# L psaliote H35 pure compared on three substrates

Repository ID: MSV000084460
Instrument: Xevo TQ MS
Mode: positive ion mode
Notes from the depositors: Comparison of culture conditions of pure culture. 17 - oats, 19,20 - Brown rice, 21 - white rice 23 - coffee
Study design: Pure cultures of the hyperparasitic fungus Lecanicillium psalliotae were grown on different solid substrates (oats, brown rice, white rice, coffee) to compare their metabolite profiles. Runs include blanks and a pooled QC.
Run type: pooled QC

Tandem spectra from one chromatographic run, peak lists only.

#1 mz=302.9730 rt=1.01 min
strong (>30%): 172.862 217.859 261.003 285.105
medium (5-30%): 102.090 114.946 140.028 140.965 164.080 173.859 173.873 173.961 180.992 197.012 198.043 199.969 200.982 216.980 221.990 224.944 231.050 251.036 262.994 265.028 269.979 276.050 284.101 285.090

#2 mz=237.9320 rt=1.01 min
strong (>30%): 97.968 98.979 115.978 126.095 126.949 148.047 150.047 151.984 153.995 154.982 155.966 156.008 162.074 167.018 174.969 191.060 195.904 196.997 197.009 197.026 197.982 198.992 199.989 200.007 200.025 200.985 205.062 222.068

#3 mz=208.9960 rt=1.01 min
strong (>30%): 191.034
medium (5-30%): 107.048 126.947 128.961 134.062 135.041 148.061 150.051 152.069 166.958 168.984 176.041 192.034 192.068 194.076
weak (<5%): 99.950 126.969 137.061 138.059 144.956 150.064 162.054 167.976 170.007 171.024 191.180 191.775 192.046

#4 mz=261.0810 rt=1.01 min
strong (>30%): 82.948 86.095 138.972 146.972 148.054 162.043 167.086 178.904 179.003 179.027 181.968 182.975 186.991 202.144 204.056 206.065 207.030 215.988 218.054 218.966 219.023 221.117 223.983 226.862 236.066 243.259 245.046 245.097

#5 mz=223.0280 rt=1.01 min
strong (>30%): 97.966 97.973 140.966 141.959 142.906 161.065 181.993 183.933 185.984 207.036
medium (5-30%): 93.065 99.968 130.976 136.038 139.976 139.987 140.992 141.996 148.072 150.027 153.032 164.074 180.069 184.995 186.007 194.048 197.091 206.080

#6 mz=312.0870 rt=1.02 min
strong (>30%): 180.089
medium (5-30%): 136.059 137.064 162.077 181.093 237.064 242.005 273.004 273.119 275.036
weak (<5%): 120.079 136.069 163.063 166.870 182.086 183.977 186.971 191.032 199.070 200.982 225.997 247.097 265.064 270.062 270.939 270.987 275.055 294.053

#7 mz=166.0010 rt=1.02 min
strong (>30%): 96.963 128.950 136.048 150.055 150.070 150.080
medium (5-30%): 67.935 84.962 95.025 96.952 106.069 107.076 108.964 121.012 123.090 123.975 126.060 126.954 139.042 147.045 148.036 149.045 149.073 149.961 150.150 151.076 152.081 156.817

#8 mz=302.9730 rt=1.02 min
strong (>30%): 102.086 130.964 143.004 218.993 221.990 224.053 261.009 261.023 263.954 285.106
medium (5-30%): 170.971 172.847 173.872 173.984 182.974 190.991 191.972 200.988 209.964 222.032 222.903 235.869 260.989 263.999 265.000 265.994 268.983 286.139

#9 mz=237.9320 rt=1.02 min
strong (>30%): 110.970 117.019 128.986 130.047 136.085 153.916 154.978 155.023 156.959 168.102 181.077 192.073 196.992 200.001 200.099 201.109 211.040 222.076 222.117
medium (5-30%): 120.008 122.996 170.080 178.037 178.075 180.960 198.968 205.918 207.064

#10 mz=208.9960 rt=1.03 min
strong (>30%): 191.035
medium (5-30%): 126.944 135.042 137.055 146.968 152.080 167.974 169.995 185.006 192.031 192.068
weak (<5%): 79.058 110.949 128.947 128.965 136.062 144.962 150.058 151.034 152.065 169.005 171.024 177.055 181.051 190.088 191.086 192.097 194.076

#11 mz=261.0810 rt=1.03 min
strong (>30%): 96.041 99.038 108.045 137.965 149.973 150.083 154.996 167.017 170.053 179.904 179.975 180.042 180.964 180.985 181.958 182.900 182.966 200.980 203.007 204.056 207.072 208.042 218.996 222.011 234.171 235.071 242.100 243.104

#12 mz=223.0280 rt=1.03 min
strong (>30%): 97.970 141.957 141.994 142.906 165.054 183.933 207.027
medium (5-30%): 95.973 113.971 139.983 140.961 142.019 142.942 151.113 157.998 158.975 160.917 178.088 179.083 181.958 181.991 194.081 204.063 204.074 209.039 209.133 211.999 223.025

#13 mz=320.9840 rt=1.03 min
strong (>30%): 114.946 132.958 145.968 174.968 175.972 188.986 221.958 236.994 241.048 261.000 278.977
medium (5-30%): 127.954 134.975 158.977 170.969 200.004 201.973 207.028 218.965 237.105 243.000 251.066 259.973 266.996 279.107 279.994 281.976 305.022

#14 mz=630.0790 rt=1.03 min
strong (>30%): 111.046 152.054 293.949 303.018 304.023 370.004 372.413 534.049 568.333 587.145 594.065 595.068 612.083 613.060 613.083
medium (5-30%): 189.076 216.980 330.068 335.957 370.046 392.955 406.011 456.009 456.974 472.051 497.018 535.043 553.052

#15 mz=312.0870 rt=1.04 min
strong (>30%): 180.088
medium (5-30%): 136.061 137.064 162.077 181.093 238.054 265.077 267.172 273.002 277.035
weak (<5%): 116.964 149.032 188.994 191.025 198.992 208.990 226.036 227.004 247.060 247.975 251.975 264.993 270.011 271.997 274.017 275.047 294.049 294.064

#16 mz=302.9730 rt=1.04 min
strong (>30%): 172.861 174.037 200.983 226.872 261.004 263.000 289.035
medium (5-30%): 125.958 170.971 171.976 173.871 174.969 205.011 217.859 217.924 219.973 221.983 243.107 245.057 251.040 257.223 260.026 263.991 265.004 265.026 267.004 274.949 285.101

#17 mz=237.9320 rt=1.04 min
strong (>30%): 111.010 112.040 134.030 135.008 136.973 140.037 140.956 151.979 152.962 153.993 154.003 154.976 155.965 157.990 159.938 169.008 174.054 174.967 174.989 181.972 196.016 197.979 198.001 198.994 199.998 205.988 220.072 222.080

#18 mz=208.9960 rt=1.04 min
strong (>30%): 191.034
medium (5-30%): 126.947 126.959 135.045 152.066 167.976 169.994 192.032
weak (<5%): 107.049 109.971 125.073 127.955 128.963 129.960 150.082 152.075 163.033 163.043 165.053 166.958 167.033 167.985 169.985 171.016 172.021 185.056 193.051 202.068

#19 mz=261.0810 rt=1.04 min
strong (>30%): 86.094 102.058 110.010 114.936 117.075 127.951 132.959 133.908 156.997 162.042 175.068 175.956 180.993 186.973 190.036 190.059 208.026 216.973 218.057 218.992 219.028 221.987 222.013 223.999 224.993 225.753 236.079 237.166

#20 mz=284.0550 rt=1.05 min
strong (>30%): 152.056 200.005
medium (5-30%): 80.066 119.855 124.039 135.024 139.983 146.882 149.963 153.064 156.085 169.991 176.033 180.002 198.836 199.004 199.991 213.889 213.976 242.993 243.994 244.981 245.993 257.185 266.106 268.980 269.249 269.974

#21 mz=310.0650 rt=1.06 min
strong (>30%): 136.062 180.088 264.060
medium (5-30%): 180.047 181.091 182.960 190.064 207.032 236.068 246.061 265.066 274.058 275.052 292.058
weak (<5%): 152.048 162.071 163.065 164.947 191.032 207.061 227.001 228.978 250.946 271.996 292.083 293.068 294.078 310.064

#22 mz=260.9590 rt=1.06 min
strong (>30%): 146.063 147.061 152.048 164.987 165.050 171.110 172.099 180.040 186.926 197.021 207.031 218.993 219.081 219.978 221.044 223.025 234.084 236.059 245.042 247.008
medium (5-30%): 108.958 123.031 151.924 181.954 182.971 188.066 204.976 217.051

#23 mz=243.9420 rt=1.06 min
strong (>30%): 81.069 99.046 112.018 121.970 134.972 139.975 140.073 141.991 150.940 158.082 161.127 162.990 164.975 180.062 182.086 182.972 184.013 185.009 191.067 202.016 204.009 205.078 205.968 205.999 219.063
medium (5-30%): 143.968 175.025 202.983

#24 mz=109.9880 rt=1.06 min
strong (>30%): 109.051 110.058
medium (5-30%): 110.034
weak (<5%): 110.002

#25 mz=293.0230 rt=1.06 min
strong (>30%): 165.958 188.977 206.986 207.995 250.972 275.056
medium (5-30%): 111.040 136.059 147.950 171.068 192.977 201.043 207.058 207.974 208.025 208.984 209.964 211.050 219.075 221.007 247.058 250.108 251.986 253.018 253.991 274.046 276.051 277.121

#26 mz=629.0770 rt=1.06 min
strong (>30%): 111.042 188.982 303.013 405.995 593.048 594.063 595.064
medium (5-30%): 147.064 170.971 175.973 216.975 224.986 260.999 261.010 345.976 362.967 406.011 406.993 417.956 421.983 422.993 432.011 506.014 534.077 577.052 612.065 612.082 612.103

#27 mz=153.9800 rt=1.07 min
strong (>30%): 135.031 136.016
medium (5-30%): 72.938 113.965 136.035 137.019 138.019
weak (<5%): 109.053 110.036 111.038 129.067 136.140 137.038 138.067

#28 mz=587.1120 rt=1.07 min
strong (>30%): 174.969 186.973 199.979 200.981 242.993 262.014 263.005 303.010 321.021
medium (5-30%): 111.048 171.987 173.965 188.990 190.980 198.078 212.983 218.990 244.996 259.996 260.010 272.980 288.067 324.139 343.945 394.970 410.031 421.366 547.099

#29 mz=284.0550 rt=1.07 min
strong (>30%): 152.058 200.002 201.004 243.983 243.996 268.979
medium (5-30%): 70.063 84.959 102.015 112.992 113.068 123.985 139.976 151.979 153.059 169.991 173.002 199.000 199.973 200.984 201.028 242.989 244.975 244.998 246.004 266.097 267.003 269.972

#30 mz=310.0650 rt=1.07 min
strong (>30%): 136.062 180.087 264.062
medium (5-30%): 137.066 164.952 180.043 181.093 182.962 207.022 207.034 236.062 236.077 246.048 265.067 274.047 274.077 275.056 292.056 293.063 310.070
weak (<5%): 190.061 191.034 191.067 202.990 218.057 247.063 254.014 276.057

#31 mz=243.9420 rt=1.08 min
strong (>30%): 116.967 120.023 121.969 128.964 137.967 140.070 142.083 143.092 150.037 151.995 162.010 162.982 162.997 164.977 165.959 172.991 182.993 184.015 200.057 200.986 201.055 202.979 202.993 205.993 206.937 207.031 228.086 230.085

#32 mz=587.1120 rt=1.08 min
strong (>30%): 171.066 173.963 174.967 188.987 199.979 200.985 230.992 242.986 261.008 303.010 303.025 320.023 321.021
medium (5-30%): 156.025 158.968 175.968 185.954 203.004 216.977 243.002 258.986 302.010 305.013 323.021 350.991 387.905 456.078 570.426

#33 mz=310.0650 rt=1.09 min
strong (>30%): 136.060 180.088 264.063 292.056
medium (5-30%): 137.063 152.052 162.074 163.063 180.042 181.089 182.953 182.967 191.032 207.027 207.067 208.033 218.061 219.064 236.058 236.069 246.047 246.059 267.978 274.046 274.074 275.054 293.062 310.064

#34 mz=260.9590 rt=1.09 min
strong (>30%): 107.047 114.947 121.069 145.032 153.000 158.998 179.972 180.996 182.972 183.017 190.061 198.957 198.970 201.045 203.037 207.035 207.055 218.998 219.026 219.990 220.987 221.045 221.136 221.984 222.020 222.971 242.996 244.052

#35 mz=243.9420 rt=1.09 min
strong (>30%): 95.052 104.067 104.076 116.960 131.020 136.924 137.959 160.958 162.996 164.054 164.973 169.991 177.994 180.061 182.084 184.005 198.057 200.004 201.052 201.995 206.046 210.008 213.029 228.020 229.106
medium (5-30%): 121.967 151.983 205.997

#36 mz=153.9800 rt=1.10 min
strong (>30%): 72.937 113.965 135.031 136.013 138.019
medium (5-30%): 109.053 112.040 119.999 120.013 127.093 136.024 136.038 142.052
weak (<5%): 64.022 66.033 94.054 108.963 110.036 111.969 112.969 117.955 123.065 125.057 130.065 135.057 135.099 137.021 139.019

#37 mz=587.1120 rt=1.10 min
strong (>30%): 174.970 199.979 261.005 303.014
medium (5-30%): 132.954 170.962 173.964 185.959 186.969 187.973 188.985 200.984 201.976 202.998 215.976 216.979 224.985 230.997 235.007 242.995 258.990 259.995 263.008 285.004 304.022 320.017 321.032 344.028

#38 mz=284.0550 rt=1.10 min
strong (>30%): 200.000 243.992 245.001
medium (5-30%): 57.032 112.988 112.997 124.039 137.067 137.885 141.995 151.980 155.996 169.984 173.013 187.034 192.994 198.006 199.911 200.987 201.008 207.979 213.890 217.915 241.976 242.989 243.001 268.034 268.982

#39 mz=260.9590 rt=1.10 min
strong (>30%): 86.093 210.042 212.987 218.982 220.040 236.069 245.053
medium (5-30%): 126.979 127.028 141.992 144.960 161.095 177.976 183.966 197.984 200.093 202.987 203.013 205.057 219.000 221.040 221.980 223.018 225.043 228.961 233.050 234.075 256.992

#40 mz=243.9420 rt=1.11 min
strong (>30%): 139.979 143.002 149.080 164.972 180.062 188.074 199.996 202.017
medium (5-30%): 71.048 103.036 133.068 139.012 149.963 151.976 153.999 154.017 158.033 159.990 162.997 200.987 202.062 202.980 203.985 219.064 225.066 228.012 228.087 230.042

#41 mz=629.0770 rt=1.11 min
strong (>30%): 93.033 111.046 174.968 189.075 200.984 303.015 405.989 534.044 576.062 594.068 612.073
medium (5-30%): 111.040 129.057 132.962 188.984 191.957 224.986 231.085 259.996 261.007 404.008 422.985 444.014 456.001 488.952 492.021 593.063 595.061

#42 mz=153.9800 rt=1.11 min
strong (>30%): 72.936 113.964 120.011 135.032 136.014 138.020
medium (5-30%): 68.048 70.944 80.023 109.051 110.040 111.059 111.967 112.037 112.974 127.041 136.043 136.075 138.012 138.052
weak (<5%): 73.934 94.028 128.038 131.013 136.034 137.037 139.019 139.028

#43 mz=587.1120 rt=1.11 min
strong (>30%): 174.971 188.984 216.978 261.005 303.016
medium (5-30%): 114.948 128.964 144.962 171.062 173.951 173.963 185.960 186.969 199.974 199.984 200.984 203.007 212.984 230.995 242.994 244.997 260.004 320.012 321.023 323.021 360.987 362.043 467.042

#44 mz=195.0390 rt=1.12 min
strong (>30%): 138.066
medium (5-30%): 110.071 139.069

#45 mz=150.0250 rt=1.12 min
strong (>30%): 135.030
medium (5-30%): 94.064 110.036 122.060 136.039
weak (<5%): 66.043 79.047 93.032 94.072 98.094 104.049 108.045 110.085 111.039 119.063 121.028 122.031 123.031 123.073 124.077 132.077 133.029 133.058 134.046 135.136 136.017 136.029 136.075

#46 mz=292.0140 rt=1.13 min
strong (>30%): 150.074 165.959 188.973 206.986 247.061 250.975 264.061 275.055
medium (5-30%): 111.045 183.976 188.985 189.975 191.033 207.023 207.978 217.046 218.055 219.063 232.966 236.070 245.048 249.038 249.984 252.995 253.017 263.056 274.050 276.070

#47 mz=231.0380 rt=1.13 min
strong (>30%): 113.024 142.036 143.004 149.963 175.918 176.103 179.040 184.102 189.016 191.937 193.930 202.086 212.038 214.051
medium (5-30%): 108.028 130.097 136.031 149.047 151.982 160.953 170.972 176.980 185.953 188.984 189.115 190.056 201.068 213.045

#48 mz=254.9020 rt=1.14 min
strong (>30%): 144.010 169.004 169.991 171.949 173.967 179.987 197.996 213.023 213.977 221.013 241.079
medium (5-30%): 144.992 151.976 159.982 164.952 174.975 192.940 194.961 195.909 207.976 212.996 214.031 214.987 215.012 215.973 216.000 220.967 239.074

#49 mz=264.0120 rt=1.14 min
strong (>30%): 136.064
medium (5-30%): 218.994 226.013 236.074
weak (<5%): 69.034 134.037 152.052 161.986 164.986 176.975 180.032 180.957 182.009 182.971 182.996 183.007 195.024 202.084 207.970 208.085 221.039 222.974 222.998 225.034 235.066 239.048 245.054 246.116

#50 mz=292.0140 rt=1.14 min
strong (>30%): 150.074 165.960 188.972 206.983 207.030 232.963 247.057 250.973 264.069 275.054
medium (5-30%): 147.949 152.048 180.042 189.976 191.034 206.998 207.988 208.038 209.945 209.962 210.972 236.075 246.054 250.988 251.985 264.052 276.053 276.066

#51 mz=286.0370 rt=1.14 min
strong (>30%): 199.998 243.988
medium (5-30%): 68.048 123.983 124.038 128.966 151.979 169.987 182.961 198.965 198.998 200.991 201.009 201.993 204.988 206.979 207.978 222.018 223.043 225.986 226.997 242.092 243.080 245.009 246.994 268.969 270.081 271.113
